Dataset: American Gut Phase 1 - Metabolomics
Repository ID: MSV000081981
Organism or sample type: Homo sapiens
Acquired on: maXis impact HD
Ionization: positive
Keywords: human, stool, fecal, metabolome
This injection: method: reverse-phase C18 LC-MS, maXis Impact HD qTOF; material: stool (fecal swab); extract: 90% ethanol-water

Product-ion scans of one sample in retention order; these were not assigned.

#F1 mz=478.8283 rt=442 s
283.2638|1000
89.0600|213
284.2676|205
133.0858|105
177.1103|78
239.2373|65
221.1360|59
188.1008|52
109.0998|42

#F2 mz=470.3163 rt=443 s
283.2636|1000
284.2668|173
239.2371|80
133.0858|59
188.1037|51
89.0591|42
144.0774|42

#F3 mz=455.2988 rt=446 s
455.2978|1000
123.1174|147
101.0586|106
275.1971|106
301.3002|103
452.3699|97
335.2942|94
283.2594|91
444.3071|88
133.0842|81
149.1302|81
395.7213|81
89.0565|72
305.7264|69
396.2436|69
453.3284|62
245.1022|59
269.0797|53
289.2870|50

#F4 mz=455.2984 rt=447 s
455.3000|1000
377.3194|85
439.3220|83
84.0798|71
239.2375|55
98.1058|53
262.2594|48
191.1800|46
222.1398|46
227.2003|46
153.0070|44
181.1203|44
223.1642|44
396.1818|44
393.3710|39
319.3066|37

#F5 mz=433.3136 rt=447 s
255.2318|1000
98.9840|177
256.2351|133
137.1324|120
283.2663|86
375.2950|78
181.0685|73
284.2711|68
372.2947|68
138.9895|63
257.2366|63
377.2766|60
267.1718|47
183.1773|44

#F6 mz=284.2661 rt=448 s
284.2683|1000
95.0842|125
113.0997|125
242.2851|114
111.1082|74
282.2549|71
185.1037|64
133.0828|61

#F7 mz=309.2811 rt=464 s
174.0711|1000
111.1143|972
272.8801|886
293.1404|829
290.1848|800
307.1976|743
101.0572|714
270.2886|714
258.8594|657
290.8884|657
269.0864|514
307.2673|457

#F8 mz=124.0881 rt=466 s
124.0867|1000
83.0622|36

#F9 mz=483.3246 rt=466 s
481.3477|1000
483.3283|531
481.2594|95
123.1158|84
131.0680|51
465.3896|44

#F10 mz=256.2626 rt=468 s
238.1219|1000
137.0953|919
210.1542|757
155.1073|649
115.0767|622
85.1019|595
219.8740|568
83.0854|541
233.8928|514
84.0797|460
248.9781|433

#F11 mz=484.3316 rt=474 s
311.2944|1000
312.3001|280
144.0779|55
313.3006|51

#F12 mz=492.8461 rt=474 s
311.2949|1000
133.0849|309
312.3004|205
89.0597|175
177.1103|94
199.1241|41

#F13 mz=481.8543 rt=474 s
311.2953|1000
312.3005|232
133.0854|76
480.2994|71
267.2654|68
85.0998|65
313.2994|49
89.0585|43

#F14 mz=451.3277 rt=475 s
311.2941|1000
89.0588|304
312.2968|191
133.0843|172
177.1114|111
221.1398|69
265.1548|48
155.0979|41
131.0699|40

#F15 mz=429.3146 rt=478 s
311.2949|1000
89.0576|428
133.0834|408
312.3043|221
109.0991|153
229.0008|129
267.2722|126
111.0741|105
196.9603|95
147.1033|85
178.1164|78
237.1394|78
238.1142|75
426.7894|75
239.1478|71
95.0853|65
90.0602|61
391.2977|54
397.2378|54

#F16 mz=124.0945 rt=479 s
84.5439|1000
111.6265|578

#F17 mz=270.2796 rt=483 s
270.2807|1000
111.0821|66
260.2191|51

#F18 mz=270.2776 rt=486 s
252.2637|1000
171.9785|964
99.0461|892
253.2791|750
97.0979|643

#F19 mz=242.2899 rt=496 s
83.0849|1000
222.8759|965
128.9439|724
178.1143|690
201.1103|690

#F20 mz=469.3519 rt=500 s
469.3541|1000
466.5358|730
467.5464|344
147.1111|114
109.1009|107
146.9898|104
241.0439|97
97.1023|91
202.1178|91
266.1588|81
95.0834|78
467.5124|71
345.3258|68
466.3438|68
467.2650|68
249.0691|65
417.2466|65
421.3473|65
291.2934|62
292.3174|62
411.3461|62
453.0796|55

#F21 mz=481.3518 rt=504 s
481.3552|1000
115.1133|123
192.1797|113
327.3089|113
421.2301|94
387.0762|87
221.1993|84
289.0833|81
227.2010|68
283.1737|68
365.1514|68
414.7484|68
163.0990|65
312.2993|65
316.2311|58
363.3306|58
256.2669|55

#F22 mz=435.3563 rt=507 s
98.9834|1000
433.4200|100
433.2847|88
254.2844|85
85.0998|82
121.0985|82
172.9590|82
86.1030|79
177.1247|76
157.0291|70
164.9818|70
371.2295|52

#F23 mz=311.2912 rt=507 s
311.2936|1000
233.1910|97
266.1983|80
309.3192|80
95.0864|71
84.0857|65
219.1009|62
249.9496|47

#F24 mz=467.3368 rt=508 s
467.3360|1000
227.2013|111
366.9875|98
465.2396|93
229.2047|86
175.1307|84
155.0122|69
224.0599|64
465.3811|61
109.0653|59
422.3559|57
110.1048|54
383.9784|52
401.2589|47
163.0002|39
283.1698|39
465.2973|39

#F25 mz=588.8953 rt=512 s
227.2008|1000
588.8889|412
586.4336|345
585.4381|329
117.0914|287
228.2048|274
115.1126|244
311.2974|214
175.1360|177
177.1069|121
233.1756|96
303.1816|93
215.1326|80
291.2143|78
173.1509|67
265.1635|67
89.0573|64
205.1887|58
199.1727|56
118.0946|52
102.0793|51
87.0416|50
201.1067|49
255.2447|49
312.3048|49
101.0660|44
203.1671|44
558.0120|44

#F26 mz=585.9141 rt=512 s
227.2014|1000
255.2297|174
585.9158|163
215.1295|130
583.4258|127
311.2880|119
228.2008|116
86.0586|105
233.1774|80
345.3559|77
465.3911|76
197.1190|70
199.1671|57
123.1135|55
175.1580|52
126.1416|51
229.2057|51
532.3510|50
584.3910|50
329.3240|48
497.5031|48
558.0142|48
203.1109|47
312.3045|46
155.1835|44
81.0688|43
89.0578|41
121.0483|41

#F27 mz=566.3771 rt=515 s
566.3687|1000
227.2005|586
311.2964|180
228.2043|128
133.0854|116
563.8960|108
255.2334|78
563.3893|78
199.1364|65
177.1059|57
117.0909|55
282.2804|55
549.4374|49
553.3674|47
564.3635|47
256.2339|46
173.0880|44
93.0671|43
309.2812|41
310.3055|40
97.0673|39
446.3223|39
163.1458|38
233.1685|37
336.2205|36
140.0721|33
375.2070|33
396.3754|33

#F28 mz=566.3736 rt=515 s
566.3720|1000
227.2011|339
310.3065|63
563.3752|49
563.8984|44
282.2821|38
146.1126|37
228.2007|35
283.2612|34
555.4043|30
117.0952|27
311.3091|24
199.1699|23
210.1657|23
301.2061|22
124.0795|22
309.2831|21
187.1447|20
564.3926|20
299.3181|19
340.1811|19
97.1010|19
449.3743|17
169.0847|17
233.1811|17
87.0404|16
115.0756|16
171.1404|16

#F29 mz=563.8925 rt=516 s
227.2015|1000
282.2764|210
228.2027|178
310.3091|140
311.2990|140
283.2881|109
301.7011|104
309.3307|99
562.3589|79
531.4401|74
433.9757|71
323.2173|69
547.0439|69
515.3217|66
562.3068|64
199.1786|62
293.7104|61
299.3073|57
369.2183|57
159.0966|55
255.1537|55
281.3076|55
560.3919|55
554.2028|52
327.3466|49
513.3483|49
171.1380|47
177.1109|47

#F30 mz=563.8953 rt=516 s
227.2018|1000
563.8974|387
228.2025|375
561.3267|226
311.2894|180
310.3210|114
183.1751|112
309.2848|88
175.1332|83
199.1690|83
227.1638|80
345.7323|80
413.4045|80
141.0914|78
283.2616|73
538.0786|73
183.2174|68
264.2546|68
282.2838|66
309.3304|66
560.2861|66
243.1609|63
251.1550|63
383.3418|63
129.0715|61
324.3260|61
359.2701|61
560.4861|61

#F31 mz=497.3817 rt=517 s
497.3805|1000
494.5682|625
495.5660|248
242.2810|87
98.9840|60
284.8222|54
182.8523|47
377.4146|44
359.3697|41
436.3662|38
271.3185|36
455.3330|31
371.3335|30
317.3177|29
480.3286|28
233.1732|26

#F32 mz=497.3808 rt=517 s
497.3813|1000
494.5642|523
495.5696|341
98.9837|90
97.0995|41
495.3381|40
283.2620|36
479.9744|36
360.3976|35
475.4024|33
199.1414|32
127.1136|31
157.1161|30
422.7531|27
124.1224|26
84.0890|25
495.2567|24
363.2916|23
433.3647|23
468.2625|23
83.0835|22
117.0923|22

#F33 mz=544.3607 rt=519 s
544.3599|1000
227.2048|128
171.1376|101
246.1075|80
541.8919|66
347.1758|61
542.3827|59
280.2868|53
183.1781|51
264.1978|51
256.2384|50
541.4194|50
85.1058|48
127.1121|48
525.3810|48
283.2427|43
87.0390|42
271.2293|42
478.8521|42
334.2117|40
101.0566|39
199.1676|37
260.1613|37
273.6938|37
542.4204|35
243.1613|34
284.2617|34
311.2929|34

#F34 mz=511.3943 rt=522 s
511.3997|1000
227.2052|318
508.5795|226
509.5820|157
509.5033|96
489.1273|85
508.3505|83
131.0705|72
257.2694|69
273.2510|67
279.1900|63
167.0887|56
228.2050|56
119.0816|54
445.4170|49
349.1874|47
306.2886|45
365.3386|45
380.4293|40
450.2189|40
127.1273|38
492.5528|38
495.4574|38
301.2816|36
439.3470|36
509.3620|36

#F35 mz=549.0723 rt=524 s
175.1313|1000
199.1687|812
227.2018|791
311.2947|714
117.0901|646
233.1731|487
255.2317|261
204.1552|222
367.2717|209
309.2372|192
312.2956|192
339.3250|184
200.1726|171
349.2516|154
142.9938|150
199.1250|145
531.4271|141
358.0129|132
470.4196|132
173.1513|128
407.7553|124
292.2254|115
146.1104|111
282.2827|111
291.2163|111
107.8540|103
108.0830|103
157.1311|103

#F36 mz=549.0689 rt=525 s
227.1985|1000
175.1325|903
117.0896|514
199.1716|464
146.1107|396
311.2878|315
200.1730|290
233.1718|249
137.1051|246
171.1387|193
176.1354|181
159.1344|143
255.2321|131
228.2017|118
490.3948|118
172.1413|115
183.1774|112
291.7174|112
546.3739|100
528.8978|93
531.3597|93
538.6733|93
546.5906|93
223.1300|84
296.2328|81
169.1024|78
299.3295|78
327.2747|78

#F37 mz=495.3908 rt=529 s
98.9834|1000
267.1708|550
435.3598|280
116.9927|249
268.1810|181
409.4975|99
86.1048|80
97.0999|68
473.4406|68
493.5454|66
111.1148|61
437.3770|61
457.3408|61
171.0128|59
270.2134|59
436.3619|54
169.1944|49
83.0867|47
171.1393|47
177.1054|47
456.3446|47
475.3981|42
115.0746|40

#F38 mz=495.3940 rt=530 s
98.9833|1000
267.1706|299
435.3592|107
116.9940|88
268.1723|75
436.3755|61
457.3472|55

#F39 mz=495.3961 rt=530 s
98.9841|1000
267.1721|175
435.3628|170
457.3428|139
116.9972|64
436.3683|64
493.5446|56

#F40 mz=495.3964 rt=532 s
98.9836|1000
435.3593|295
267.1741|186
268.1761|130
457.3350|85
133.0844|71
309.1049|50
436.3668|50
437.3832|48
285.8107|45
435.2971|45
493.7038|45
475.3918|41

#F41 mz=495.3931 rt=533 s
98.9838|1000
457.3441|191
435.3612|153
267.1716|143
493.5541|75
436.3535|55
457.3121|50
268.1752|47
95.0894|46
116.1049|42

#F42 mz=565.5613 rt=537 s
565.5643|1000
310.3108|546
117.0907|526
175.1344|377
282.2791|345
327.3358|216
233.1750|182
204.1564|138
291.2215|130
166.1286|126
227.1983|121
281.2976|106
299.3022|103
311.3044|100
146.1119|97
563.3784|97
283.2670|92
130.0613|87
407.2950|69
327.2248|60
85.0428|58
126.0665|56
231.1678|56
205.1610|55
75.0460|52
127.1134|50
562.4790|50
301.3123|48

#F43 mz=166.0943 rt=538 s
166.0975|1000
124.0868|632
84.0442|134
125.0887|47
123.0866|42

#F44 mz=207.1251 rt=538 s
165.1124|1000
207.1271|589
148.0899|190
166.0946|161
190.1061|116
147.0539|110
150.0707|99
149.0842|96
148.0707|85
163.0826|74
150.1019|51

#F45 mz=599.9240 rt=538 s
227.2020|1000
597.4326|843
255.2340|816
599.9269|302
166.1005|200
117.0886|197
591.9337|171
178.1195|144
557.2822|134
508.3624|131
228.2098|118
249.1353|111
307.2861|105
196.9837|98
219.9786|98
293.2036|98
596.9102|98
115.0737|89
583.3804|89
137.1347|85
256.2073|85
372.0784|85
273.8307|79
557.3942|79
203.1407|75
204.9340|75
349.3483|75
85.0930|72

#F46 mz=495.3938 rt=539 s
98.9837|1000
267.1682|201
435.3625|130
436.3677|87
268.1730|48
457.3487|41

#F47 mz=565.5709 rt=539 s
565.5667|1000
310.3105|537
282.2773|380
175.1343|229
281.2920|183
117.0909|175
327.3358|158
233.1796|138
300.3138|137
309.3245|132
283.2831|124
299.3053|119
311.3159|110
562.3347|79
563.3509|78
328.3284|57
562.5169|55
157.1230|49
137.9726|45
280.2614|45
82.0696|40
111.1177|38
163.1098|38
132.1076|36
336.1393|36
563.5087|36
325.2939|30
104.0726|29

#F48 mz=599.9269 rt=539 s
255.2313|1000
597.4354|498
599.9270|464
166.1001|311
597.9407|220
133.0923|206
211.2102|201
279.1869|196
117.0903|177
165.1149|172
215.1499|158
545.6172|148
459.0379|139
183.1752|134
200.1411|134
328.0255|120
100.0727|115
255.1972|115
256.2327|115
400.2636|115
191.9024|110
227.2018|110
87.0461|105
101.0580|105
164.9824|105
539.2578|105
596.5455|105
234.1850|100

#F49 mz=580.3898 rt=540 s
580.3883|1000
227.2010|276
435.3538|161
117.0931|138
255.2329|131
233.1780|115
283.2606|89
389.2502|85
577.9165|83
282.2708|81
81.0713|78
108.0858|78
525.3563|76
186.1263|65
215.1445|60
397.3132|60
247.8298|57
310.3118|57
516.3491|57
568.8456|57
247.2094|55
204.1547|53
273.1893|53
410.3396|51
228.2044|50
307.1137|50
159.1376|48
256.2349|48

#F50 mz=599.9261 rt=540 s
599.9268|1000
255.2348|728
227.2019|721
256.2329|463
199.1686|448
166.0983|404
133.0868|397
597.4014|272
101.0944|257
227.0621|257
346.2449|250
558.0291|250
149.0766|243
581.4357|243
597.4366|235
126.9245|228
149.1301|221
81.0663|213
167.1022|213
261.1652|206
204.1193|198
283.2543|198
312.3323|198
582.4413|198
124.0821|191
161.1131|191
233.1698|191
591.4076|191

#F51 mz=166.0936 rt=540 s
124.0874|1000
83.0630|50
123.0685|50
